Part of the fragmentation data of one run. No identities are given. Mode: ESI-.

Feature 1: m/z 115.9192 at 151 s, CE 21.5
|Mass|Relative intensity|
|---:|---:|
|115.919|100|
|99.924|10|
|70.374|3|

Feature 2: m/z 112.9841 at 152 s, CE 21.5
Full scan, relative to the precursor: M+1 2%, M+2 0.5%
|Mass|Relative intensity|
|---:|---:|
|68.994|100|
|112.984|11|
|70.895|1|

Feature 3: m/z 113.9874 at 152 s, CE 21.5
|Mass|Relative intensity|
|---:|---:|
|69.998|100|
|68.994|94|
|97.930|62|
|113.987|21|
|52.996|6|

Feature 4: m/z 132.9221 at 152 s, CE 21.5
|Mass|Relative intensity|
|---:|---:|
|115.919|100|
|132.922|20|
|100.932|7|
|116.920|5|
|71.056|2|
|71.052|1|

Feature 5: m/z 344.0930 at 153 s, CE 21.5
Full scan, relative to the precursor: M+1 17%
|Mass|Relative intensity|
|---:|---:|
|299.096|100|
|99.924|65|
|115.919|60|
|144.922|36|
|100.932|22|
|149.936|20|
|193.925|20|
|116.926|9|
|194.922|9|

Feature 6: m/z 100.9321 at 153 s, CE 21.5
|Mass|Relative intensity|
|---:|---:|
|100.932|100|
|70.012|4|
|70.017|1|

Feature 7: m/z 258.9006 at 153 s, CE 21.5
|Mass|Relative intensity|
|---:|---:|
|200.858|100|
|99.924|4|
|213.911|2|

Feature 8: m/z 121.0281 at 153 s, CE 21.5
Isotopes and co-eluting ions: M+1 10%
|Mass|Relative intensity|
|---:|---:|
|121.028|100|
|71.198|6|
|71.202|3|
|58.717|2|
|71.716|2|
|70.655|2|
|71.190|1|
|105.911|1|

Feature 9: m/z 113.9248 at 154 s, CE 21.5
|Mass|Relative intensity|
|---:|---:|
|113.925|100|
|69.997|17|
|68.994|17|
|97.930|11|
|82.016|1|
|85.085|1|

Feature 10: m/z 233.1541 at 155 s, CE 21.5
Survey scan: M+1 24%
|Mass|Relative intensity|
|---:|---:|
|233.154|100|
|135.968|2|
|188.942|2|
|151.879|2|

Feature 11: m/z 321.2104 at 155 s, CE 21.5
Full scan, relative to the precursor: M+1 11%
|Mass|Relative intensity|
|---:|---:|
|321.210|100|
|69.840|19|
|69.844|7|
|301.570|2|
|254.567|2|
|72.499|2|
|78.684|2|
|52.997|2|
|65.456|2|
|57.476|2|
|71.628|2|

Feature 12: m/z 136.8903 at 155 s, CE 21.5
|Mass|Relative intensity|
|---:|---:|
|136.890|100|
|70.878|22|
|93.033|10|
|93.044|6|
|119.850|4|
|88.958|4|

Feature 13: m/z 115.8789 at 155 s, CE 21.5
|Mass|Relative intensity|
|---:|---:|
|99.924|100|
|115.877|7|

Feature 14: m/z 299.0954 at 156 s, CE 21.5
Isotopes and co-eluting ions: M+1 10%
|Mass|Relative intensity|
|---:|---:|
|299.095|100|
|116.927|14|
|255.106|4|

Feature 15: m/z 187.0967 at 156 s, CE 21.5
|Mass|Relative intensity|
|---:|---:|
|187.097|100|
|125.096|39|
|113.925|37|
|98.938|15|
|99.924|14|
|97.930|12|
|142.927|10|
|115.919|9|
|143.898|7|
|142.896|6|
|116.927|5|
|159.892|5|
|124.165|5|
|76.011|5|

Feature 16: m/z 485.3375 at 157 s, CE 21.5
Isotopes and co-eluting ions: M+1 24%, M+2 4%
|Mass|Relative intensity|
|---:|---:|
|288.292|100|
|485.338|75|
|196.037|5|
|53.927|4|
|214.048|2|
|140.010|1|
|206.168|1|

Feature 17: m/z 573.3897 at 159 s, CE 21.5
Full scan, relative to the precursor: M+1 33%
|Mass|Relative intensity|
|---:|---:|
|513.369|100|
|288.292|35|
|57.042|6|
|224.069|2|

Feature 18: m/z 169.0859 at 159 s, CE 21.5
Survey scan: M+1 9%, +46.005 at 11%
|Mass|Relative intensity|
|---:|---:|
|125.096|100|
|70.431|46|
|169.086|27|
|70.435|12|
|85.480|7|

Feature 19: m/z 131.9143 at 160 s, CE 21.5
|Mass|Relative intensity|
|---:|---:|
|115.919|100|
|99.924|21|
|100.932|7|
|127.912|1|
|52.977|1|

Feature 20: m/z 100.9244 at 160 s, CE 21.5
|Mass|Relative intensity|
|---:|---:|
|100.924|100|
|83.929|1|
|82.011|1|

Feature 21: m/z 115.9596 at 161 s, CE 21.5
|Mass|Relative intensity|
|---:|---:|
|99.924|100|
|115.959|5|

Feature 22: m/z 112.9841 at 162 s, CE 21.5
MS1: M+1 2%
|Mass|Relative intensity|
|---:|---:|
|68.994|100|
|112.984|11|

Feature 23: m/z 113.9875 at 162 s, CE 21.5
|Mass|Relative intensity|
|---:|---:|
|68.994|100|
|69.998|78|
|97.930|63|
|113.988|30|

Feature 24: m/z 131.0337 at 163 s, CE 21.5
|Mass|Relative intensity|
|---:|---:|
|113.925|100|
|99.924|94|
|70.933|20|
|87.044|19|
|70.929|15|
|131.033|7|
|98.938|6|
|85.064|6|

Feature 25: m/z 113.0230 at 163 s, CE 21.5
|Mass|Relative intensity|
|---:|---:|
|68.994|100|

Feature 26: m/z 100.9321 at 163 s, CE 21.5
|Mass|Relative intensity|
|---:|---:|
|100.932|100|
|100.924|58|
|99.924|44|
|100.964|1|

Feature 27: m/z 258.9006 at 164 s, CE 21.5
|Mass|Relative intensity|
|---:|---:|
|200.858|100|
|99.924|5|
|70.915|3|
|213.911|2|

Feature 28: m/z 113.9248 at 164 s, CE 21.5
|Mass|Relative intensity|
|---:|---:|
|113.925|100|
|68.994|17|
|69.998|15|
|97.930|11|

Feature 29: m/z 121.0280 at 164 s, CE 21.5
|Mass|Relative intensity|
|---:|---:|
|121.028|100|
|100.051|2|
|62.904|1|

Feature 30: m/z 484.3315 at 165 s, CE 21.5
|Mass|Relative intensity|
|---:|---:|
|287.286|100|
|484.331|99|
|71.200|20|
|71.204|13|
|65.808|6|
|156.390|6|
|54.254|6|
|140.407|5|
|71.193|5|

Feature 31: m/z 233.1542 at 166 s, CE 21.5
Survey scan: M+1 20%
|Mass|Relative intensity|
|---:|---:|
|233.154|100|
|117.027|2|
|130.976|2|
|62.089|2|

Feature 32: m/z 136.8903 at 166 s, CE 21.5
|Mass|Relative intensity|
|---:|---:|
|136.890|100|
|93.033|9|
|118.112|4|

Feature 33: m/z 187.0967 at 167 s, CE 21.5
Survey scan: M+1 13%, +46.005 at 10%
|Mass|Relative intensity|
|---:|---:|
|187.096|100|
|69.055|66|
|69.060|64|
|125.096|54|
|113.925|33|
|99.924|12|
|98.938|11|
|142.928|11|
|97.930|11|
|159.893|9|
|158.892|8|
|143.897|6|
|73.096|6|
|142.897|5|

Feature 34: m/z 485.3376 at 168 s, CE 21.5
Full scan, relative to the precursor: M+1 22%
|Mass|Relative intensity|
|---:|---:|
|288.292|100|
|485.338|86|
|196.037|7|
|53.928|5|
|214.048|3|
|71.092|1|

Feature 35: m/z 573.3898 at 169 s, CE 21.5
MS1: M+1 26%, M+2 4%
|Mass|Relative intensity|
|---:|---:|
|513.369|100|
|288.292|30|
|57.042|6|
|224.068|2|

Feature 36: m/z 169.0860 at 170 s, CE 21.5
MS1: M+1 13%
|Mass|Relative intensity|
|---:|---:|
|125.096|100|
|70.028|96|
|169.086|37|
|162.156|9|
|58.927|8|

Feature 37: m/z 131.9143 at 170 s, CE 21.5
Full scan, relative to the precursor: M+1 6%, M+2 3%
|Mass|Relative intensity|
|---:|---:|
|115.919|100|
|99.924|19|
|70.639|8|
|100.932|5|
|64.208|1|
|86.137|1|

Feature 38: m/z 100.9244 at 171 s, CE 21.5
|Mass|Relative intensity|
|---:|---:|
|100.924|100|
|82.106|1|

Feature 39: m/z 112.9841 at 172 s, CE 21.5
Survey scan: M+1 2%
|Mass|Relative intensity|
|---:|---:|
|68.994|100|
|112.984|10|
|70.318|3|

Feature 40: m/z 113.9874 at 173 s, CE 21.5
|Mass|Relative intensity|
|---:|---:|
|68.994|100|
|69.998|79|
|97.930|56|
|113.987|18|
|74.051|6|

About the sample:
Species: Solanum lycopersicum
MS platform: Thermo Q Exactive Plus Orbitrap
Preparation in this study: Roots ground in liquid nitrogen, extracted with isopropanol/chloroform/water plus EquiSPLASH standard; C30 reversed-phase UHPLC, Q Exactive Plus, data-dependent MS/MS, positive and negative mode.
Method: C30 reversed phase, negative mode
Extract: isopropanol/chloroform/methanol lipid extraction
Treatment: hypoxia (48 h waterlogging)
Strain: Moneymaker
Material: roots
Project: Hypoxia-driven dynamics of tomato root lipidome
